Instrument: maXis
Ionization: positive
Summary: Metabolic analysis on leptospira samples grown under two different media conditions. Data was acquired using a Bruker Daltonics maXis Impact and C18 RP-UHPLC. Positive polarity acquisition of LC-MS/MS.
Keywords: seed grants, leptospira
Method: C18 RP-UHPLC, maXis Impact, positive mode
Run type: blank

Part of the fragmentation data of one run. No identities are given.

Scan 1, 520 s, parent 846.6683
Abundant, over 33%: 115.115, 173.158. Less abundant, 8 to 33%: 117.094, 174.162, 175.137, 231.202, 846.669. Low abundance, up to 8%: 99.083, 101.099, 116.118, 232.202, 233.179, 829.644.

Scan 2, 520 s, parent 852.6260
Abundant, over 33%: 852.627. Low abundance, up to 8%: 376.331, 808.015.

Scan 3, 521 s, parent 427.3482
Abundant, over 33%: 427.349. Less abundant, 8 to 33%: 311.302. Low abundance, up to 8%: 184.104, 312.305, 424.336, 425.351.

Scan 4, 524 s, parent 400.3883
Abundant, over 33%: 311.302, 312.305. Less abundant, 8 to 33%: 384.338, 400.387. Low abundance, up to 8%: 296.339, 311.246, 338.345, 385.343, 398.444.

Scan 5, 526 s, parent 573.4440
Abundant, over 33%: 573.447. Low abundance, up to 8%: 101.062, 158.971, 524.373, 524.873.

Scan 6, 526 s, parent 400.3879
Abundant, over 33%: 311.303. Less abundant, 8 to 33%: 312.309, 384.336, 400.387. Low abundance, up to 8%: 283.269, 313.307, 398.453.

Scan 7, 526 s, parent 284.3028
Abundant, over 33%: 282.229, 284.303. Less abundant, 8 to 33%: 134.101. Low abundance, up to 8%: 88.078, 102.095, 135.101, 211.134.

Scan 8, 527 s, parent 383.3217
Abundant, over 33%: 381.339, 383.324. Less abundant, 8 to 33%: 129.050, 145.047. Low abundance, up to 8%: 83.089, 97.106, 127.036, 131.028, 163.152, 338.351, 363.328, 364.326.

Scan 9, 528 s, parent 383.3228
Abundant, over 33%: 129.052, 381.337, 383.325. Less abundant, 8 to 33%: 100.076, 111.042, 113.019, 127.035, 130.052, 145.047, 363.326, 381.281. Low abundance, up to 8%: 338.350, 364.337, 365.309.

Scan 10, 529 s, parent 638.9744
Abundant, over 33%: 117.094, 175.139, 283.268. Less abundant, 8 to 33%: 233.181, 309.294.

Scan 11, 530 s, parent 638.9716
Abundant, over 33%: 117.094, 175.136, 283.271, 309.288. Less abundant, 8 to 33%: 90.978, 158.968, 233.182, 391.322, 636.600.

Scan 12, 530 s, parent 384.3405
Abundant, over 33%: 384.340. Less abundant, 8 to 33%: 129.054, 382.343. Low abundance, up to 8%: 92.055, 111.038, 145.049, 338.347, 364.332, 381.339, 382.413.

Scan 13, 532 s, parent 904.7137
Abundant, over 33%: 115.115, 173.159, 904.713. Less abundant, 8 to 33%: 117.094, 174.162, 175.138, 231.202. Low abundance, up to 8%: 101.100, 116.119, 157.125, 233.181, 289.245.

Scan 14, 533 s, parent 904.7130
Abundant, over 33%: 115.115, 173.159, 904.715. Less abundant, 8 to 33%: 117.094, 174.163, 175.138, 231.202. Low abundance, up to 8%: 116.118, 118.096, 233.183, 289.241, 347.280.

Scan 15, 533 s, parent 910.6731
Abundant, over 33%: 910.674. Low abundance, up to 8%: 115.116, 173.159, 906.724.

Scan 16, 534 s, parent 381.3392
Abundant, over 33%: 129.051, 381.340. Less abundant, 8 to 33%: 145.048, 209.054, 363.330. Low abundance, up to 8%: 92.055, 111.038, 130.052, 131.030, 193.059, 347.293, 365.310.

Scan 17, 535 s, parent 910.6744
Abundant, over 33%: 910.671. Low abundance, up to 8%: 115.114, 173.161, 907.687, 908.616.

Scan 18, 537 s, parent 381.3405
Abundant, over 33%: 381.340. Less abundant, 8 to 33%: 129.052, 145.048, 363.329. Low abundance, up to 8%: 111.043, 113.020, 127.034, 130.048, 131.029, 209.054, 211.055, 347.295, 364.332, 365.306.

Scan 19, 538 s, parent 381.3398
Abundant, over 33%: 381.342. Less abundant, 8 to 33%: 129.051, 145.047, 209.055, 363.330. Low abundance, up to 8%: 111.041, 112.040, 127.036, 130.052, 131.032, 210.054, 347.296, 364.336, 365.307.

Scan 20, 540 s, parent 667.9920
Abundant, over 33%: 117.095, 175.140, 186.130, 233.182. Less abundant, 8 to 33%: 118.097, 133.089, 285.284, 311.298, 389.256, 507.434, 508.437, 620.417.

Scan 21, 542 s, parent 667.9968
Abundant, over 33%: 117.095, 175.138. Less abundant, 8 to 33%: 177.118, 186.133, 233.182, 291.231, 331.216, 339.241, 340.236, 389.261, 507.427, 523.375, 563.399.

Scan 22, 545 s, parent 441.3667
Abundant, over 33%: 441.367. Low abundance, up to 8%: 158.968, 311.300, 338.348, 395.309.

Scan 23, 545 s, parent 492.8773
Abundant, over 33%: 115.117, 158.968, 171.023, 340.372.

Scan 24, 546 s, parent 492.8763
Abundant, over 33%: 173.157, 184.896, 311.230, 490.462.

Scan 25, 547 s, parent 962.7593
Abundant, over 33%: 115.115, 173.159, 962.758. Less abundant, 8 to 33%: 117.094, 174.161, 175.139, 231.204. Low abundance, up to 8%: 99.084, 101.099, 116.118, 232.203, 233.183, 289.245, 347.290.

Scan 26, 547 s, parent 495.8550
Abundant, over 33%: 495.856. Less abundant, 8 to 33%: 171.019. Low abundance, up to 8%: 87.048, 115.115, 158.969.

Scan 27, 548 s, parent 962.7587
Abundant, over 33%: 115.115, 173.159, 962.756. Less abundant, 8 to 33%: 117.094, 174.162, 231.203. Low abundance, up to 8%: 87.047, 101.100, 116.118, 159.144, 175.140, 232.204, 233.180, 289.247.

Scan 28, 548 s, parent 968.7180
Abundant, over 33%: 968.716. Low abundance, up to 8%: 115.118, 173.159, 964.767, 965.774.

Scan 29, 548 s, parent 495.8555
Abundant, over 33%: 495.853. Less abundant, 8 to 33%: 158.970. Low abundance, up to 8%: 173.161.

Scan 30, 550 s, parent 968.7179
Abundant, over 33%: 968.718. Low abundance, up to 8%: 173.159.
